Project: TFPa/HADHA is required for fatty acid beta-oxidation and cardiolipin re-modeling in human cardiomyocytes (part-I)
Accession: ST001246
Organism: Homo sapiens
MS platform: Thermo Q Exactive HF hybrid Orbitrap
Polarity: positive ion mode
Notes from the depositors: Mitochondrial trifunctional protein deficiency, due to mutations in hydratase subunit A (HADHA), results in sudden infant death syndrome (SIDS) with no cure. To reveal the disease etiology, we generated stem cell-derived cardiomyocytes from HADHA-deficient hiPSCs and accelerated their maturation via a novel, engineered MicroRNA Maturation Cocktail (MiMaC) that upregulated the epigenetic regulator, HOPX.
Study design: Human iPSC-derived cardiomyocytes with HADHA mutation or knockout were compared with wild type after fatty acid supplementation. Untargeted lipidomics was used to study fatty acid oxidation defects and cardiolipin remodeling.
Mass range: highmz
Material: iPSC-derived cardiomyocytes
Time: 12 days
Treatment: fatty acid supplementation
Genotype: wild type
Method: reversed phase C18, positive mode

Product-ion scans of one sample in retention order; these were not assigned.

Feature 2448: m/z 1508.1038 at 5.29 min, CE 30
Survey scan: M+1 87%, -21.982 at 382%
- main peaks: 184.0735 / 784.5858
- other peaks: 86.0964 / 124.9998 / 146.9818 / 304.2156 / 757.5504

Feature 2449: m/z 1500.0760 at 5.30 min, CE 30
- main peaks: 79.0543 / 81.0699 / 91.0543 / 93.0699 / 95.0856 / 184.0734 / 361.2737 / 364.2607 / 387.2896 / 390.2768 / 609.5247
- other peaks: 119.0857 / 292.2990 / 750.5441

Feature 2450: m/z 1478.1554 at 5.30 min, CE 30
- main peaks: 184.0734
- other peaks: 86.0964 / 124.9998 / 734.5691 / 744.5900 / 1478.1547

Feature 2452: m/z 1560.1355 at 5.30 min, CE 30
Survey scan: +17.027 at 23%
- main peaks: 184.0734 / 810.6017
- other peaks: 86.0965 / 124.9999

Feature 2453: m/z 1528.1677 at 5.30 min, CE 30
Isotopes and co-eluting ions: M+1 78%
- main peaks: 184.0734
- other peaks: 86.0965 / 124.9999 / 734.5679 / 794.6080 / 1528.1638

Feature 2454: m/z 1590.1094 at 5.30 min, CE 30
- main peaks: 79.0544 / 81.0700 / 91.0542 / 93.0700 / 95.0858 / 119.0855 / 361.2737 / 364.2583 / 387.2895 / 390.2765 / 609.5230 / 655.5664
- other peaks: 105.0700 / 133.1008

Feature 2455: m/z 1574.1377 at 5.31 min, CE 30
- main peaks: 184.0734 / 734.5695 / 735.5726
- other peaks: 86.0965 / 124.9996 / 185.0768

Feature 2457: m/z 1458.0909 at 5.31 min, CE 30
- main peaks: 184.0734 / 734.5694
- other peaks: 86.0965 / 125.0000

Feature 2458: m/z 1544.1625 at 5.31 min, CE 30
- main peaks: 184.0734
- other peaks: 86.0964 / 125.0000 / 734.5703 / 810.6002 / 1544.1636

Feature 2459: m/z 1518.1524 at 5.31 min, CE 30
- main peaks: 184.0734
- other peaks: 86.0965 / 124.9999 / 627.5352 / 734.5701 / 784.5834 / 1518.1415

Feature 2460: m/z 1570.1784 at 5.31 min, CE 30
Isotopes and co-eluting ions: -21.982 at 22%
- main peaks: 184.0734
- other peaks: 86.0964 / 125.0000 / 185.0770 / 734.5681

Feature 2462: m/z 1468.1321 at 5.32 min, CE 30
- main peaks: 184.0733 / 734.5692
- other peaks: 86.0964 / 124.9999 / 1468.1301

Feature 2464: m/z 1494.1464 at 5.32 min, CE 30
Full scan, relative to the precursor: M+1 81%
- main peaks: 184.0734
- other peaks: 86.0965 / 124.9999 / 734.5695 / 760.5847 / 1494.1471

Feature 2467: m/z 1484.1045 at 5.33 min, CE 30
- main peaks: 184.0734 / 734.5698
- other peaks: 86.0965

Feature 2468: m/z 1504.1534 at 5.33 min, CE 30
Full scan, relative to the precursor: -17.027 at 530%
- main peaks: 184.0734
- other peaks: 86.0965 / 124.9998 / 185.0770 / 734.5674 / 770.6039 / 1504.1619

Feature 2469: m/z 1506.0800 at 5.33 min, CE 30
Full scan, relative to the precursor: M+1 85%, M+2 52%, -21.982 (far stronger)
- main peaks: 86.0965 / 146.9818 / 184.0734 / 573.4839 / 697.4754 / 756.5513
- other peaks: 124.9995 / 185.0766 / 304.2019 / 551.5057 / 771.6091 / 772.6074

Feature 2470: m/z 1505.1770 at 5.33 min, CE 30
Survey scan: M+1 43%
- main peaks: 184.0734
- other peaks: 86.0965 / 125.0002 / 185.0768 / 735.5752 / 770.6055 / 771.6103 / 1505.1702

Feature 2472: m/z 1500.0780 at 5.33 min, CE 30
- main peaks: 81.0699 / 91.0543 / 93.0699 / 95.0855 / 119.0855 / 361.2736 / 390.2767 / 609.5251
- other peaks: 79.0542 / 105.0699 / 107.0857 / 133.1011 / 292.2994 / 750.5417

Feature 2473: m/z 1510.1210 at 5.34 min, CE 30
- main peaks: 184.0733 / 760.5851
- other peaks: 86.0964

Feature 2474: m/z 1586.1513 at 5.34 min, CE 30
- main peaks: 184.0734 / 836.6137
- other peaks: 86.0966 / 304.2093

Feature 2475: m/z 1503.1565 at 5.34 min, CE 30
- main peaks: 184.0734
- other peaks: 86.0965 / 124.9999 / 185.0769 / 361.2735 / 362.2772 / 363.2801 / 390.2771 / 391.2797 / 734.5695 / 735.5726 / 768.5909 / 769.5959 / 1503.1586

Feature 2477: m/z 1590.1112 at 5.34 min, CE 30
- main peaks: 81.0699 / 91.0543 / 95.0854 / 361.2736 / 362.2769 / 390.2761 / 391.2792 / 656.5696
- other peaks: 79.0542 / 93.0699 / 105.0697 / 119.0856 / 609.5239 / 655.5673

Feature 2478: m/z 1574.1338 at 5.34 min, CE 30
- main peaks: 184.0734 / 734.5693
- other peaks: 86.0964 / 124.9999 / 185.0773 / 304.1992

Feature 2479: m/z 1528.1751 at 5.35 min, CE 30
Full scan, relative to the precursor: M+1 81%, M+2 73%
- main peaks: 184.0733
- other peaks: 86.0964 / 124.9999 / 760.5847 / 768.5892 / 1528.1638

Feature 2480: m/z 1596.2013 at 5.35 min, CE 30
- main peaks: 184.0733
- other peaks: 86.0964 / 124.9998 / 185.0768 / 760.5869 / 761.5892 / 836.6179 / 837.6172

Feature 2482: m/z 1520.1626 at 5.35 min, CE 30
- main peaks: 184.0731 / 760.5841
- other peaks: 86.0964 / 124.9997 / 1520.1606

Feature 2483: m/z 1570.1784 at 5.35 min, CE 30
- main peaks: 184.0734
- other peaks: 86.0964 / 124.9998 / 760.5848 / 810.6011 / 1570.1765

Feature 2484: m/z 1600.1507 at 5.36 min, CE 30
- main peaks: 184.0733
- other peaks: 86.0965 / 185.0768 / 304.2102 / 760.5844 / 761.5822

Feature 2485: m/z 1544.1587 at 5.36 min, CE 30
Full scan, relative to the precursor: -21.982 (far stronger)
- main peaks: 86.0965 / 146.9816 / 184.0733
- other peaks: 124.9998 / 600.5004 / 734.5709 / 782.5679 / 783.5679 / 784.5810 / 1544.1639

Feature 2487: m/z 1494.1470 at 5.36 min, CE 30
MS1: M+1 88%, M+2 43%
- main peaks: 184.0733
- other peaks: 86.0964 / 124.9998 / 734.5690 / 760.5849 / 1494.1476

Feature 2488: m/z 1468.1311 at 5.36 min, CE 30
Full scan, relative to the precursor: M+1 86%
- main peaks: 184.0734 / 734.5695
- other peaks: 86.0965 / 125.0001 / 1468.1300

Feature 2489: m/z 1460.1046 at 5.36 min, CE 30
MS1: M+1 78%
- main peaks: 184.0733 / 760.5857
- other peaks: 86.0965 / 124.9998

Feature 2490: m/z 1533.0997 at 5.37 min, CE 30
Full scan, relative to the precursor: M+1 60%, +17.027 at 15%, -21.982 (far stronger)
- main peaks: 86.0964 / 146.9818 / 184.0731 / 304.2050 / 577.5175 / 599.5023 / 600.5020 / 723.4911 / 724.4932 / 782.5660 / 783.5712
- other peaks: 185.0770 / 504.3442 / 578.5201

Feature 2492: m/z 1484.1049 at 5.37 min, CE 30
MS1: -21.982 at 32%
- main peaks: 184.0734
- other peaks: 86.0964 / 734.5714 / 760.5855

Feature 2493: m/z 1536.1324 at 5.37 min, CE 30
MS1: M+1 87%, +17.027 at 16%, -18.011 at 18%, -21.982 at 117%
- main peaks: 184.0734 / 760.5845
- other peaks: 86.0966 / 124.9999

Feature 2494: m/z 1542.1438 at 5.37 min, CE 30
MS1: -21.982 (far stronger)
- main peaks: 86.0965 / 146.9818 / 184.0734 / 577.5189 / 599.5006 / 723.4935 / 782.5673 / 1542.1479
- other peaks: 81.0700 / 95.0856 / 198.0893

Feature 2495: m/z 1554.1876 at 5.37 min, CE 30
- main peaks: 184.0734
- other peaks: 86.0966 / 124.9994 / 304.2148 / 760.5858 / 794.6067 / 1554.1718

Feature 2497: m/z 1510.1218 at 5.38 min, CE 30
- main peaks: 184.0733 / 760.5843
- other peaks: 86.0964

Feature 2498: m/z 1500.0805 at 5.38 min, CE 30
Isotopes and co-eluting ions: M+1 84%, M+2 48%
- main peaks: 91.0545 / 304.2237 / 361.2736 / 362.2795 / 390.2759 / 391.2814
- other peaks: 81.0700 / 95.0856 / 107.0853 / 119.0854 / 133.1007 / 292.3006 / 609.5257 / 610.5311

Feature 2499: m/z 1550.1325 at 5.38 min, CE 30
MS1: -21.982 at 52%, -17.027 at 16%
- main peaks: 184.0733 / 760.5850
- other peaks: 86.0965 / 124.9998

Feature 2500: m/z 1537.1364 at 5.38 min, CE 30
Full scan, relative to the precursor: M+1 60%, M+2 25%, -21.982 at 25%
- main peaks: 184.0732 / 760.5880 / 761.5878
- other peaks: 86.0965 / 125.0000 / 185.0765 / 304.2007

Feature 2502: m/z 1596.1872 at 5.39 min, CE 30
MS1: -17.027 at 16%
- main peaks: 184.0733
- other peaks: 86.0966 / 124.9998 / 760.5801 / 836.6190

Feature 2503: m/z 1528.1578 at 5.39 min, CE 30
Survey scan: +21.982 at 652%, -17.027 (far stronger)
- main peaks: 184.0734
- other peaks: 86.0965 / 124.9998 / 760.5843 / 768.5905 / 1528.1558

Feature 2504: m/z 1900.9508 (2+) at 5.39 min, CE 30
- main peaks: 184.0734
- other peaks: 86.0964 / 125.0001 / 185.0767 / 760.5851 / 761.5914 / 1520.1660 / 1521.1637

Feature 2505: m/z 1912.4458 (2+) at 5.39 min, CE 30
- main peaks: 184.0733
- other peaks: 86.0964 / 124.9998 / 146.9818 / 185.0767 / 198.0884 / 599.4973 / 723.4944 / 760.5836 / 761.5867 / 782.5664 / 783.5692 / 1520.1595 / 1521.1589

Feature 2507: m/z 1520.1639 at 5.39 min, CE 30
- main peaks: 184.0733 / 760.5850
- other peaks: 86.0964 / 124.9998 / 1520.1610

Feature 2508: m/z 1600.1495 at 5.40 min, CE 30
- main peaks: 184.0733 / 760.5856
- other peaks: 86.0965

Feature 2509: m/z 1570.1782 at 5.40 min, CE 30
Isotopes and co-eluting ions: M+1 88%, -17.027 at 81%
- main peaks: 184.0733
- other peaks: 86.0964 / 124.9998 / 760.5849 / 810.6005 / 1570.1781

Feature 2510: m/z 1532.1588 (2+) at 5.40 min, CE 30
- main peaks: 86.0963 / 184.0734 / 198.0894 / 478.3282 / 504.3455 / 782.5657 / 1532.1439
- other peaks: 146.9823 / 185.0771 / 304.2143 / 577.5169 / 599.4957 / 760.5859 / 783.5616

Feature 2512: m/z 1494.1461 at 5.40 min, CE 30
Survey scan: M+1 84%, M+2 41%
- main peaks: 184.0733
- other peaks: 86.0964 / 124.9999 / 734.5689 / 760.5847 / 1494.1461

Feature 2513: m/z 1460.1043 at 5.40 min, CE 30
- main peaks: 184.0734 / 760.5849
- other peaks: 86.0964

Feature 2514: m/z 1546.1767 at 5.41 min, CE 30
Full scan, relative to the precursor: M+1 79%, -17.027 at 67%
- main peaks: 184.0733
- other peaks: 86.0964 / 125.0000 / 760.5854 / 786.6006 / 1546.1743

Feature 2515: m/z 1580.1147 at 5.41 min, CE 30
- main peaks: 95.0855 / 184.0729 / 605.5502 / 606.5531
- other peaks: 71.0856 / 81.0700 / 83.0855 / 85.1010 / 97.1010 / 109.1012 / 304.2190

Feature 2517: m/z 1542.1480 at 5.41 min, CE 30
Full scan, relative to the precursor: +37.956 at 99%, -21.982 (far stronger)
- main peaks: 86.0965 / 146.9818 / 184.0735 / 599.5007 / 605.5507 / 723.4926 / 782.5668 / 1542.1453
- other peaks: 81.0700 / 83.0858 / 95.0855 / 109.1011 / 577.5206 / 606.5536

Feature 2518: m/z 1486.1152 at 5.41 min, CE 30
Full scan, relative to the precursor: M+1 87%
- main peaks: 184.0734 / 760.5873
- other peaks: 86.0965

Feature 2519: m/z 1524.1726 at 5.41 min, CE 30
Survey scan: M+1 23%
- main peaks: 184.0733 / 185.0767
- other peaks: 86.0964 / 124.9998 / 186.0776 / 761.5875 / 762.5911 / 763.5939 / 1524.1732

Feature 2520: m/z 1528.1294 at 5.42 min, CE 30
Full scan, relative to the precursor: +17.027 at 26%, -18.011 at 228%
- main peaks: 184.0733
- other peaks: 86.0964 / 124.9999 / 185.0766 / 760.5844 / 761.5879

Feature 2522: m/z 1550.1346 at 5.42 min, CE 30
- main peaks: 184.0733 / 760.5847
- other peaks: 86.0964 / 124.9998

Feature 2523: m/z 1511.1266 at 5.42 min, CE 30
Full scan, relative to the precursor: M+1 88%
- main peaks: 184.0733
- other peaks: 86.0964 / 124.9999 / 760.5847

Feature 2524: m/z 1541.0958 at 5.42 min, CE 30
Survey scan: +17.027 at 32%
- main peaks: 184.0733 / 605.5500
- other peaks: 71.0854 / 81.0700 / 83.0854 / 86.0965 / 95.0855 / 109.1011 / 304.1956 / 361.2730 / 390.2788

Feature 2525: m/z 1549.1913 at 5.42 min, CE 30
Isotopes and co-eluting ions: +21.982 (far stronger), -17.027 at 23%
- main peaks: 184.0733 / 185.0769
- other peaks: 86.0965 / 124.9998 / 186.0781 / 1549.1857

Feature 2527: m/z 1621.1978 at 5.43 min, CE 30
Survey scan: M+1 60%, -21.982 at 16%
- main peaks: 184.0734
- other peaks: 86.0965 / 124.9999 / 185.0769 / 810.6010 / 811.6039 / 1621.1992

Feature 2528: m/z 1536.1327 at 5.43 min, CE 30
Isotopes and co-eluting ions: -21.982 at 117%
- main peaks: 184.0735
- other peaks: 86.0963 / 760.5867 / 810.6028

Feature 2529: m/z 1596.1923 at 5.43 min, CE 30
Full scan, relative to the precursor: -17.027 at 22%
- main peaks: 184.0733
- other peaks: 86.0965 / 124.9999 / 185.0768 / 786.6006

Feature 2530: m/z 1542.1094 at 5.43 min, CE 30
- main peaks: 86.0964 / 95.0855 / 146.9817 / 184.0733 / 577.5207 / 599.5013 / 605.5496 / 606.5537 / 723.4929 / 782.5669
- other peaks: 81.0698 / 83.0856 / 109.1011 / 611.5402

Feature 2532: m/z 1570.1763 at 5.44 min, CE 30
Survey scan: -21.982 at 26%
- main peaks: 184.0733
- other peaks: 86.0964 / 124.9999 / 760.5853 / 810.6008

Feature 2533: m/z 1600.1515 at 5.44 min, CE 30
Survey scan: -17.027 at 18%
- main peaks: 184.0733
- other peaks: 86.0964 / 124.9997 / 185.0770 / 810.6011 / 811.6026

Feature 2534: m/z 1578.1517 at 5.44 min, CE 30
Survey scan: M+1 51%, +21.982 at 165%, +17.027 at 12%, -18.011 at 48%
- main peaks: 184.0734
- other peaks: 86.0965 / 125.0004 / 787.5981 / 810.5982

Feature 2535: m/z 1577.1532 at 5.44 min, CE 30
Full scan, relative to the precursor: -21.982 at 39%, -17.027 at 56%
- main peaks: 184.0733
- other peaks: 86.0964 / 125.0002 / 185.0771 / 786.5972 / 787.6043

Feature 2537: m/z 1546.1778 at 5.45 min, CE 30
- main peaks: 184.0732
- other peaks: 86.0964 / 124.9998 / 185.0766 / 760.5856 / 761.5879 / 787.6034

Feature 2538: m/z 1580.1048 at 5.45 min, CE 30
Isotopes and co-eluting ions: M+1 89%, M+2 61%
- main peaks: 184.0734 / 605.5502
- other peaks: 71.0857 / 81.0700 / 83.0855 / 86.0965 / 95.0856 / 97.1012 / 109.1014 / 124.9997 / 185.0759 / 352.2855 / 770.6042 / 810.5956

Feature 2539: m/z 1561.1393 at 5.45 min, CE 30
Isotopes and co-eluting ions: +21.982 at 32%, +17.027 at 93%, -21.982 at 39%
- main peaks: 184.0733 / 810.5995
- other peaks: 86.0964

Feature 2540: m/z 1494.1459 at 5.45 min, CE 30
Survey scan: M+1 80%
- main peaks: 184.0733
- other peaks: 86.0965 / 125.0000 / 734.5682 / 760.5848 / 1494.1550

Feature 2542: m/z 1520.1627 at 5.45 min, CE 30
- main peaks: 184.0734 / 760.5850
- other peaks: 86.0965 / 125.0000 / 1520.1600

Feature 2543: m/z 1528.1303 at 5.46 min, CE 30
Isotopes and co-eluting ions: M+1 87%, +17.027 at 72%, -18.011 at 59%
- main peaks: 184.0734
- other peaks: 86.0965 / 124.9994 / 185.0768 / 304.2212 / 760.5841 / 761.5882

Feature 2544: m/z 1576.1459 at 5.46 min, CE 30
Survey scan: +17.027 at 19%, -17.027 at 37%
- main peaks: 184.0733 / 786.6006
- other peaks: 86.0965 / 124.9998 / 185.0770 / 186.0776

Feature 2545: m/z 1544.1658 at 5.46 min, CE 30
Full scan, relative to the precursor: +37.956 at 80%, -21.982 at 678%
- main peaks: 184.0734
- other peaks: 86.0964 / 125.0000 / 734.5663 / 810.6022 / 1544.1703

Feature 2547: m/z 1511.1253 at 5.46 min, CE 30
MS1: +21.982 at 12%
- main peaks: 184.0734 / 760.5835
- other peaks: 86.0966 / 124.9997 / 304.2121 / 761.5833

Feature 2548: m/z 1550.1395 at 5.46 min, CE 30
- main peaks: 184.0733
- other peaks: 86.0965 / 124.9997 / 185.0767 / 186.0781 / 760.5844

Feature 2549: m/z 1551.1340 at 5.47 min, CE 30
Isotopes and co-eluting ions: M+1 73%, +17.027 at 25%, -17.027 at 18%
- main peaks: 184.0733
- other peaks: 86.0963 / 125.0002 / 185.0767 / 760.5841 / 761.5916

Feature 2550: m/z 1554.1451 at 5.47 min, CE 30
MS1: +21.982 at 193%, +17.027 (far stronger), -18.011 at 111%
- main peaks: 184.0733
- other peaks: 86.0965 / 125.0000 / 786.6002

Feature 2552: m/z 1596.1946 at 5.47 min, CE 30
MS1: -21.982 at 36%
- main peaks: 184.0733
- other peaks: 86.0964 / 124.9998 / 185.0768 / 786.5997 / 787.6039 / 810.6002 / 811.6036

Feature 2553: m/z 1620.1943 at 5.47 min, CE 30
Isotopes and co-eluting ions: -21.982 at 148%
- main peaks: 184.0732
- other peaks: 86.0964 / 124.9998 / 185.0767 / 810.5999 / 811.6035

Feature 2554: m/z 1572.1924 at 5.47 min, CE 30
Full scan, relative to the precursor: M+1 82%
- main peaks: 184.0733
- other peaks: 86.0964 / 124.9998 / 185.0767 / 786.6003 / 787.6036 / 788.6049

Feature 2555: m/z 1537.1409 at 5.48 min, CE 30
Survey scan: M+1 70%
- main peaks: 184.0734
- other peaks: 86.0963 / 786.5993 / 787.6029

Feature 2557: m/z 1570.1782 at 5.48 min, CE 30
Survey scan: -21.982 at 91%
- main peaks: 184.0733
- other peaks: 86.0964 / 124.9999 / 760.5848 / 810.5997 / 1570.1761

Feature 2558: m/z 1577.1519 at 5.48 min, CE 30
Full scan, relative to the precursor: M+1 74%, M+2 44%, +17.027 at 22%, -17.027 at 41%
- main peaks: 184.0735
- other peaks: 86.0965 / 125.0001 / 185.0772 / 304.2087 / 786.6014 / 787.6022

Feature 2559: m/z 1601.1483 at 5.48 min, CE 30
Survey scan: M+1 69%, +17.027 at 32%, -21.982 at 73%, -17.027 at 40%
- main peaks: 184.0735 / 185.0763
- other peaks: 86.0965 / 186.0775 / 810.5990 / 811.6024

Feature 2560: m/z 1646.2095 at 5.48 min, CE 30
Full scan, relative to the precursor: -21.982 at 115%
- main peaks: 184.0734
- other peaks: 86.0965 / 124.9996 / 810.5996 / 836.6157

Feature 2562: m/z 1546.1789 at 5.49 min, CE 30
- main peaks: 184.0733
- other peaks: 86.0964 / 124.9998 / 760.5847 / 786.5997 / 1546.1780

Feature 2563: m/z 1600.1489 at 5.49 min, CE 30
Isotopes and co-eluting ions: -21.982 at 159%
- main peaks: 184.0733
- other peaks: 86.0963 / 124.9999 / 185.0769 / 186.0776 / 810.5977
